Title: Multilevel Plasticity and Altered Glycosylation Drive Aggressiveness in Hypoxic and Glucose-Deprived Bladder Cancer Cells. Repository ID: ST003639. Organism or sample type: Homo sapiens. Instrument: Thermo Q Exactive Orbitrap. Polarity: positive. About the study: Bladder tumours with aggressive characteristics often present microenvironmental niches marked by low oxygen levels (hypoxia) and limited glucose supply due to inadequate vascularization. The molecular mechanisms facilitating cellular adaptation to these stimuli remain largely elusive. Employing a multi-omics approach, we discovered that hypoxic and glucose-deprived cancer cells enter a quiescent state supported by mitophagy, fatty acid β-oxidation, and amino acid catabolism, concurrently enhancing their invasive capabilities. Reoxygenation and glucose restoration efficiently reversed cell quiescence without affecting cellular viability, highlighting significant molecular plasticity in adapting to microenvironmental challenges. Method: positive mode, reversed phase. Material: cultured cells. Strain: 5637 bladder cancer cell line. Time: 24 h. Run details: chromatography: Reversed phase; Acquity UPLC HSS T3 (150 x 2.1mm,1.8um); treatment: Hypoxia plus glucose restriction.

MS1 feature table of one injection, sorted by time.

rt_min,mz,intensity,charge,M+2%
16.08,74.0329,7.5e4,-,-
16.10,113.9765,1.8e5,-,-
16.10,130.9821,1.6e5,-,-
16.10,130.9617,1.5e5,-,-
16.10,98.5157,9.5e4,-,-
16.10,131.9636,8.4e4,-,-
16.10,292.0602,8.4e4,-,-
16.10,138.0280,7.4e4,-,-
16.12,136.0380,1.5e5,-,-
16.12,167.9538,1.3e5,-,-
16.12,251.9140,1.2e5,-,-
16.12,204.0080,1.1e5,-,-
16.12,172.0548,1.1e5,-,-
16.12,120.0282,1.0e5,-,-
16.12,158.0392,9.1e4,-,-
16.12,249.1848,7.7e4,-,-
16.14,141.9644,1.6e5,-,-
16.14,150.9510,1.4e5,-,-
16.14,195.9489,1.3e5,-,-
16.14,259.0500,1.2e5,-,-
16.14,237.9350,1.1e5,-,-
16.14,218.0236,1.1e5,-,-
16.14,234.9471,1.0e5,-,-
16.14,167.1429,8.8e4,-,-
16.14,351.8388,8.3e4,-,-
16.14,145.9899,8.0e4,-,-
16.14,127.0214,7.9e4,-,-
16.16,202.0119,1.1e5,-,-
16.18,113.9325,2.4e5,-,-
16.18,257.0707,1.4e5,-,-
16.18,229.0394,1.3e5,-,-
16.18,236.0342,8.5e4,-,-
16.18,396.0863,7.9e4,-,-
16.20,190.9875,1.1e5,-,-
16.20,175.9880,9.0e4,-,-
16.22,106.0084,7.9e4,-,-
16.22,128.9898,7.7e4,-,-
16.22,172.1121,7.1e4,-,-
16.24,131.0060,2.3e5,-,-
16.24,169.9898,9.9e4,-,-
16.24,117.1025,7.3e4,-,-
16.26,130.9706,1.9e5,-,-
16.28,132.9706,1.4e5,-,-
16.28,157.9774,8.4e4,-,-
16.28,171.1019,7.6e4,-,-
16.33,130.9625,1.4e5,-,-
16.33,141.9525,1.0e5,-,-
16.33,133.9267,8.4e4,-,-
16.33,170.0966,8.0e4,-,-
16.35,130.9748,2.7e5,-,-
16.35,113.9600,2.5e5,-,-
16.35,136.0162,2.5e5,-,-
16.35,130.9616,2.0e5,-,-
16.35,141.9684,1.8e5,-,-
16.35,120.0314,1.7e5,-,-
16.35,128.9592,1.2e5,-,-
16.35,120.0193,1.0e5,-,-
16.35,105.0339,8.1e4,-,-
16.35,128.9118,8.0e4,-,-
16.37,148.9875,1.0e5,-,-
16.37,102.0199,9.1e4,-,-
16.37,172.0056,9.0e4,-,-
16.37,98.5172,8.3e4,-,-
16.37,161.0120,7.0e4,-,-
16.39,130.9587,2.8e5,-,-
16.39,141.9491,1.7e5,-,-
16.39,120.0182,1.7e5,-,-
16.39,131.0075,1.5e5,-,-
16.39,128.9425,1.1e5,-,-
16.39,102.0077,9.2e4,-,-
16.39,281.1650,9.0e4,-,-
16.41,139.0204,1.0e5,-,-
16.41,160.9723,9.7e4,-,-
16.41,108.0447,9.3e4,-,-
16.41,144.9661,8.4e4,-,-
16.41,183.1380,7.8e4,-,-
16.43,141.9645,1.8e5,-,-
16.43,141.9136,1.2e5,-,-
16.43,171.1018,8.7e4,-,-
16.43,210.9327,8.4e4,-,-
16.43,100.0843,8.1e4,-,-
16.43,512.4755,7.6e4,-,-
16.43,88.0238,7.3e4,-,-
16.45,99.0142,3.4e5,-,-
16.45,351.8388,8.0e4,-,-
16.47,99.0340,9.1e4,-,-
16.47,102.9481,7.1e4,-,-
16.49,120.0283,8.5e4,-,-
16.49,149.0295,7.5e4,-,-
16.49,119.9606,6.7e4,-,-
16.51,207.9852,7.8e4,-,-
16.51,157.9774,7.2e4,-,-
16.53,104.0428,8.2e4,-,-
16.53,116.9722,7.8e4,-,-
16.53,155.1430,7.3e4,-,-
16.56,106.9924,7.3e4,-,-
16.56,164.1150,7.1e4,-,-
16.56,290.9120,7.0e4,-,-
16.58,130.9771,1.5e5,-,-
16.58,132.0035,6.4e4,-,-
